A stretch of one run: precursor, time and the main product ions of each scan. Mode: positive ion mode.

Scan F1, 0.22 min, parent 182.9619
173.9790(3)
172.9782(15)
163.9948(15)
162.9939(99)
154.0103(8)
153.0096(56)
144.9832(8)
135.9997(16)
134.9989(100)
116.9883(8)
105.0033(4)

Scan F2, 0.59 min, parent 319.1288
319.1332(100)
301.1180(60)
257.0928(6)
211.0869(17)
205.1288(4)
110.0710(4)
87.9508(4)
86.0966(14)
84.0809(15)
84.0448(3)
72.0807(4)
70.0655(6)
53.0544(3)

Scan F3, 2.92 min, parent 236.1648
236.1647(100)
213.9232(31)
203.9382(4)
201.9233(3)
191.0693(3)
191.0336(5)
183.9133(4)
122.0966(19)
103.0924(3)
91.9279(3)
79.9365(2)
55.9350(5)

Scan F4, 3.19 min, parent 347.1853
347.1883(46)
295.0956(7)
293.1541(6)
182.8559(3)
180.1018(25)
161.0599(29)
154.0642(3)
147.0443(100)
137.0602(4)
126.0920(5)
121.0283(3)
116.8870(3)
105.0703(4)
86.0963(5)
84.0812(5)
83.0856(3)
81.0700(3)
70.0656(4)
68.9029(3)
55.0547(3)

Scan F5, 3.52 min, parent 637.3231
637.3238(10)
512.2386(4)
469.2576(7)
345.1772(10)
344.1734(100)
343.1656(34)
329.1496(2)
285.1596(3)
271.1440(6)

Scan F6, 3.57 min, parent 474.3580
474.3580(100)
299.2368(2)
281.2245(2)
183.0965(4)
182.0927(64)
180.1020(3)
170.0929(4)
168.1023(3)
161.1324(3)
156.1019(2)
147.1165(2)
140.1072(2)
136.0871(8)
128.0707(33)
100.0757(3)
81.0337(3)

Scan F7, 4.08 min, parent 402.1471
402.1483(3)
380.1344(14)
379.1319(100)
378.1340(4)
361.1210(21)
335.1432(6)
333.1248(6)
320.1140(5)
319.1103(43)
307.1091(10)
254.0477(7)
236.0376(3)
126.0913(5)
83.0857(4)

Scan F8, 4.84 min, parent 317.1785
317.1784(100)
268.1454(7)
180.1025(6)
84.9599(6)
56.9653(25)

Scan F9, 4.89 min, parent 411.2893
411.2944(100)
393.2758(10)
370.7456(10)
365.2845(37)
329.2131(39)
313.1576(10)
283.2065(36)
265.1938(13)
252.1861(9)
251.1797(52)
225.1635(32)
211.1477(12)
201.1639(10)
195.1165(14)
187.1481(12)
183.1169(35)
175.1108(9)
171.1176(11)
169.1020(73)
159.1172(16)
157.1008(15)
156.0515(9)
145.1016(18)
143.0857(40)
121.1014(17)
109.1015(12)
105.0702(12)
100.0731(9)
97.1011(9)
95.0856(34)
83.0858(11)
81.0701(51)
58.9802(8)
57.0704(10)
55.0461(8)

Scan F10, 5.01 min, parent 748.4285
706.6162(2)
456.2505(16)
348.7957(2)
331.1652(19)
305.1862(4)
296.7145(2)
271.1439(3)
181.1060(4)
180.1020(100)
164.0710(4)
152.0706(9)
122.0604(2)
91.9290(2)

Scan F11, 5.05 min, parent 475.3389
475.3415(100)
466.2636(9)
465.2538(35)
447.2427(34)
229.8532(8)
166.0387(7)
85.0646(8)

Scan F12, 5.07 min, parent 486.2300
486.2276(6)
481.2260(25)
464.2143(10)
463.2143(100)
445.1992(5)
433.2044(6)
389.1757(18)
377.1425(10)
373.1810(7)
229.8269(4)
150.0367(4)
123.9579(5)
122.8910(4)
101.9699(4)
91.9267(5)
61.0071(4)
55.0544(4)

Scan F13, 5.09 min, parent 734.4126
442.2352(23)
378.8050(6)
317.1501(28)
180.1021(100)
175.1518(5)
122.0450(5)
102.0016(4)
69.0609(5)
61.9576(4)

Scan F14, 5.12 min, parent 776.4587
485.2850(4)
484.2814(21)
359.1967(17)
305.1857(4)
303.1708(3)
299.1749(5)
192.1021(3)
181.1049(6)
180.1021(100)
178.0863(2)

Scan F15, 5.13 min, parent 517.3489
517.3531(100)
154.1421(8)
98.9217(7)
91.9288(11)
70.9647(8)
65.8897(7)

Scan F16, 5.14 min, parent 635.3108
635.3158(2)
510.2288(16)
456.2183(10)
385.1469(7)
368.1565(2)
367.1545(30)
350.1456(8)
349.1441(100)
343.1365(2)
331.1338(12)
254.0707(6)
242.0701(8)
224.0598(22)
180.1025(15)

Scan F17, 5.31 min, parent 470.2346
460.2249(5)
447.2180(17)
430.2122(17)
429.2092(70)
412.2023(17)
411.1982(100)
409.1820(6)
395.1673(9)
309.1297(5)

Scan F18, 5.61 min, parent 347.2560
347.2567(100)
136.9458(3)
124.0386(2)
123.0442(12)
59.9263(3)

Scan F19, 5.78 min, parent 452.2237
452.2285(2)
430.2122(14)
429.2091(100)
412.2010(9)
411.1983(50)
409.1818(6)
337.1627(5)
335.1460(19)
333.1309(6)
311.2577(12)
307.1146(6)

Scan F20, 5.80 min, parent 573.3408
573.3347(5)
518.9357(3)
446.8225(3)
327.1681(36)
315.1676(59)
207.2265(3)
203.0878(5)
202.0839(100)
199.1541(3)
148.0735(17)
146.0577(23)
78.0779(3)
65.0984(3)

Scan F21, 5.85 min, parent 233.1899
233.1903(100)
229.2000(2)
217.1592(15)
210.9496(4)
209.9476(2)
168.9467(3)
150.9345(2)
143.8343(2)
107.0380(2)
84.9599(11)
57.0703(3)

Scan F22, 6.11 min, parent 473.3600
473.3623(100)
412.3226(13)
300.3653(7)
255.2103(16)
232.8411(8)
109.1011(6)
96.9602(8)
95.0854(7)
82.0444(6)
70.0403(6)
69.0232(7)

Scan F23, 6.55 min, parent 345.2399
345.2405(100)
209.8145(4)
134.1067(4)
110.8922(4)
109.1009(5)
58.9215(3)
50.0380(3)

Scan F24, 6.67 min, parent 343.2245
343.2245(100)
137.8280(4)
135.0442(10)
86.0965(17)
81.0700(5)

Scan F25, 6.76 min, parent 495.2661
472.2519(12)
468.2491(2)
467.2466(17)
450.2387(14)
449.2352(100)
432.2261(14)
431.2249(78)
431.1664(3)
429.2108(7)
414.2183(5)
413.2148(28)
412.2063(2)
411.2000(17)
409.1837(10)
337.1624(2)
291.1253(3)

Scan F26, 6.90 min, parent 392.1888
370.1767(11)
369.1730(100)
351.1618(34)
349.1470(11)
341.7075(2)
333.1546(2)
265.8340(2)
250.1284(2)
149.0233(5)
81.0701(2)

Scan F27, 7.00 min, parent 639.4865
639.4892(9)
380.2475(2)
375.2430(6)
358.2348(6)
357.2315(69)
340.2244(8)
339.2210(100)
322.2131(3)
321.2100(39)

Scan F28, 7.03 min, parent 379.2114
357.2322(11)
356.1964(26)
355.1935(66)
353.1779(3)
339.2211(23)
338.1862(46)
337.1826(100)
336.1698(22)
335.1666(40)
334.1535(5)
333.1523(5)
331.1348(2)
321.2106(5)
255.2401(2)
193.0669(2)
192.9478(2)
174.9898(2)
108.9587(2)
90.9478(3)

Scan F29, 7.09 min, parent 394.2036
394.2064(2)
372.1920(9)
371.1886(100)
369.1721(2)
354.1813(6)
353.2177(2)
353.1771(54)
351.1617(12)

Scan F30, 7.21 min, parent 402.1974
402.1980(3)
380.1856(10)
379.1826(100)
377.1659(4)
361.1718(32)
359.1562(3)
343.1619(16)
317.1809(3)
281.0718(8)
263.0613(6)
245.0519(2)
205.0208(3)
121.1015(3)
95.0856(3)
81.0702(3)
69.0701(2)

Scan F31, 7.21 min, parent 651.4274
651.4289(5)
372.1913(11)
371.1886(100)
370.1915(5)
369.1715(5)
354.1802(3)
353.1778(35)
352.1721(2)
351.1615(12)

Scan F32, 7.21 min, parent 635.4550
635.4561(14)
373.2271(12)
356.2188(11)
355.2159(100)
338.2093(6)
337.2050(54)

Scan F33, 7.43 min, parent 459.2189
459.2198(95)
441.2100(8)
350.1777(4)
339.1628(37)
328.1652(4)
327.1620(90)
326.1638(3)
325.1459(13)
322.1549(9)
321.1511(82)
310.1541(9)
309.1511(100)
308.1532(7)
307.1354(39)
285.1146(4)
243.0675(3)
179.0523(2)
175.1116(6)
165.0911(3)
95.0858(3)
69.0702(2)

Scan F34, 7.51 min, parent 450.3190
450.3206(100)
360.3248(52)
148.6970(6)
107.5344(5)
91.9760(5)
71.5734(4)
69.8738(4)
62.1194(5)

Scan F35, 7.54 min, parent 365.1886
322.1461(2)
320.1599(8)
319.1567(74)
302.1488(9)
301.1461(100)
299.1297(26)
297.1153(5)
283.1368(9)
281.1193(30)
279.1040(13)
179.0507(3)
90.9481(3)
72.9374(3)

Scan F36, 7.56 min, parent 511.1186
480.4690(5)
465.0885(29)
464.9045(5)
447.0789(100)
446.0776(5)
445.8386(4)
429.0659(23)
391.0872(23)
389.0734(8)
364.4046(4)
327.3924(4)
319.1579(18)
315.6618(4)
302.1503(5)
301.1461(34)
299.1294(5)
226.8938(6)
214.2661(4)
142.0272(9)
57.0704(4)

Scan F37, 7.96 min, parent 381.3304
381.3302(100)
365.2990(4)
363.3187(7)
347.2878(1)
335.1719(1)
325.8929(1)
317.1631(6)
299.1539(1)
249.0551(1)
199.0262(1)
189.0058(3)
185.0111(1)
177.0058(1)
174.9903(3)
173.0111(1)
158.9957(1)
145.0430(22)
131.0271(4)
130.9999(1)
129.0479(19)
116.9717(1)
109.1012(1)

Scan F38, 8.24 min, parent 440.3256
440.3264(100)
305.2808(8)
199.0726(2)
160.0498(2)
158.0340(19)

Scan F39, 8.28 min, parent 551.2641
551.2653(100)
523.2697(4)
509.2503(3)
396.9343(2)
298.3421(3)
190.9706(2)
131.1282(2)

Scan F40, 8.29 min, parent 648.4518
347.1907(5)
342.1454(8)
329.1775(43)
324.1378(6)
311.1642(10)
310.1586(100)
309.1511(7)
308.1424(7)
212.0496(6)
201.9926(11)
188.0129(29)
185.9972(30)
184.0191(7)
173.9974(7)
159.9818(7)
155.9863(5)
151.9762(32)
149.9608(6)
147.9829(13)
143.9868(7)
142.0076(11)
133.9659(11)
131.9868(36)
129.9714(29)
128.9635(10)
127.9922(11)
125.9613(9)
113.9760(32)
111.9607(6)
108.9581(7)
90.9476(48)
89.9397(7)
73.9453(17)
72.9375(37)
71.9296(10)
55.9350(49)

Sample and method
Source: Homo sapiens
Acquired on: Q Exactive
Study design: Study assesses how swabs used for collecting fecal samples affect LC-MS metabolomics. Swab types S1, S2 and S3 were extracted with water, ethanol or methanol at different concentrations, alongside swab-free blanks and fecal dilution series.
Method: C18 RP-UHPLC Q Exactive positive
Material: feces
Title: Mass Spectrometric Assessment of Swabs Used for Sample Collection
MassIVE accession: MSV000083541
